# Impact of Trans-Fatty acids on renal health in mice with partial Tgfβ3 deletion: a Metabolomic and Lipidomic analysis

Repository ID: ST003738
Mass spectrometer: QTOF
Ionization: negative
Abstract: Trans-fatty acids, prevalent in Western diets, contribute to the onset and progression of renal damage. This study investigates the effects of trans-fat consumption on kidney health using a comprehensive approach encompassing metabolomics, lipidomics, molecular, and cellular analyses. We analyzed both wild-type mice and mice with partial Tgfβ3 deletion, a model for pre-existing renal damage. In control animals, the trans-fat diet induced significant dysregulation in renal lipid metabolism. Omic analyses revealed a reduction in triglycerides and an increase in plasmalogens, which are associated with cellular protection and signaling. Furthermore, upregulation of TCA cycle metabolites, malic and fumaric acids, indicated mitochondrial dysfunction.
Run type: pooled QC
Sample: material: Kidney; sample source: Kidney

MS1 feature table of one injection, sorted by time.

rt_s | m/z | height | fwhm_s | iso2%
1308 | 1264.180 | 1.2e3 | 128 | -
1308 | 267.934 | 1.1e3 | 98 | -
1308 | 233.945 | 1.1e3 | 15 | -
1308 | 200.986 | 1.1e3 | 22 | -
1308 | 377.947 | 9.9e2 | 16 | -
1308 | 229.916 | 9.8e2 | 61 | -
1309 | 236.948 | 1.1e3 | 24 | -
1309 | 151.892 | 1.0e3 | 13 | -
1309 | 672.028 | 9.7e2 | 9 | -
1309 | 524.979 | 9.7e2 | 6 | -
1310 | 540.820 | 1.2e3 | 54 | -
1311 | 1259.211 | 1.4e3 | 130 | -
1312 | 216.872 | 1.1e3 | 38 | -
1313 | 291.884 | 1.5e3 | 132 | -
1313 | 1275.206 | 1.2e3 | 143 | -
1313 | 398.880 | 1.0e3 | 39 | -
1314 | 1273.208 | 1.6e3 | 157 | -
1314 | 814.099 | 1.3e3 | 397 | -
1314 | 404.858 | 9.7e2 | 20 | -
1315 | 306.861 | 1.1e3 | 75 | -
1315 | 201.894 | 1.0e3 | 13 | -
1315 | 221.025 | 9.7e2 | 19 | -
1316 | 233.942 | 1.1e3 | 9 | -
1316 | 1246.225 | 9.6e2 | 23 | -
1317 | 1262.189 | 1.3e3 | 137 | -
1317 | 418.848 | 1.1e3 | 51 | -
1317 | 745.046 | 1.0e3 | 40 | -
1317 | 451.969 | 1.0e3 | 27 | -
1318 | 61.989 | 1.1e3 | 10 | -
1318 | 150.961 | 1.0e3 | 18 | -
1319 | 336.877 | 1.6e3 | 7 | -
1319 | 620.778 | 1.1e3 | 173 | -
1320 | 416.849 | 1.0e3 | 100 | -
1320 | 362.942 | 9.9e2 | 26 | -
1321 | 188.947 | 1.8e3 | 99 | -
1321 | 178.950 | 1.5e3 | 72 | -
1321 | 94.995 | 1.2e3 | 71 | -
1322 | 446.905 | 1.1e3 | 37 | -
1322 | 184.919 | 1.0e3 | 6 | -
1323 | 132.939 | 1.3e3 | 5 | -
1323 | 426.891 | 1.2e3 | 80 | -
1323 | 1261.208 | 1.0e3 | 49 | -
1324 | 260.916 | 1.2e3 | 96 | -
1324 | 144.923 | 1.2e3 | 26 | -
1324 | 204.891 | 1.1e3 | 12 | -
1325 | 336.860 | 2.5e3 | 30 | -
1326 | 1274.206 | 1.6e3 | 161 | -
1326 | 162.933 | 1.3e3 | 65 | -
1327 | 188.933 | 1.9e3 | 46 | -
1327 | 1263.186 | 1.1e3 | 132 | -
1327 | 200.940 | 1.1e3 | 67 | -
1327 | 392.885 | 1.0e3 | 11 | -
1328 | 117.936 | 1.4e3 | 384 | -
1328 | 1272.207 | 1.4e3 | 159 | -
1328 | 740.081 | 1.2e3 | 396 | -
1329 | 166.923 | 1.1e3 | 16 | -
1329 | 376.949 | 1.1e3 | 25 | -
1330 | 213.916 | 1.3e3 | 301 | -
1330 | 236.948 | 1.2e3 | 14 | -
1330 | 270.977 | 1.2e3 | 29 | -
1330 | 365.890 | 1.1e3 | 85 | -
1330 | 151.894 | 1.0e3 | 28 | -
1330 | 308.906 | 9.8e2 | 6 | -
1331 | 324.889 | 2.0e3 | 53 | -
1331 | 57.961 | 1.1e3 | 71 | -
1331 | 124.934 | 1.0e3 | 7 | -
1332 | 311.961 | 1.2e3 | 102 | -
1332 | 150.962 | 1.1e3 | 30 | -
1333 | 350.861 | 1.6e3 | 210 | -
1333 | 104.996 | 1.3e3 | 29 | -
1333 | 500.976 | 1.1e3 | 66 | -
1334 | 428.977 | 1.1e3 | 54 | -
1334 | 806.064 | 9.7e2 | 33 | -
1335 | 393.895 | 1.1e3 | 23 | -
1335 | 465.920 | 1.0e3 | 23 | -
1336 | 340.858 | 1.7e3 | 129 | -
1338 | 250.983 | 1.1e3 | 30 | -
1340 | 255.938 | 1.1e3 | 25 | -
1340 | 1333.230 | 1.1e3 | 62 | -
1342 | 1322.205 | 1.2e3 | 52 | 99
1342 | 448.975 | 9.8e2 | 21 | -
1343 | 1334.227 | 1.1e3 | 97 | -
1343 | 170.911 | 1.1e3 | 17 | -
1344 | 305.913 | 9.9e2 | 9 | -
1345 | 248.883 | 1.6e3 | 75 | -
1345 | 154.992 | 1.4e3 | 117 | -
1346 | 340.987 | 1.2e3 | 8 | -
1346 | 489.827 | 1.1e3 | 50 | -
1346 | 367.901 | 1.0e3 | 23 | -
1346 | 796.738 | 1.0e3 | 14 | -
1348 | 328.982 | 2.3e3 | 149 | -
1348 | 254.987 | 1.6e3 | 61 | -
1348 | 291.889 | 1.2e3 | 10 | -
1348 | 474.840 | 1.2e3 | 136 | -
1348 | 281.951 | 9.6e2 | 24 | -
1349 | 696.969 | 1.1e3 | 35 | -
1349 | 224.997 | 1.0e3 | 26 | -
1349 | 524.978 | 9.7e2 | 69 | -
1350 | 455.792 | 1.2e3 | 131 | -
1350 | 191.001 | 1.1e3 | 12 | -
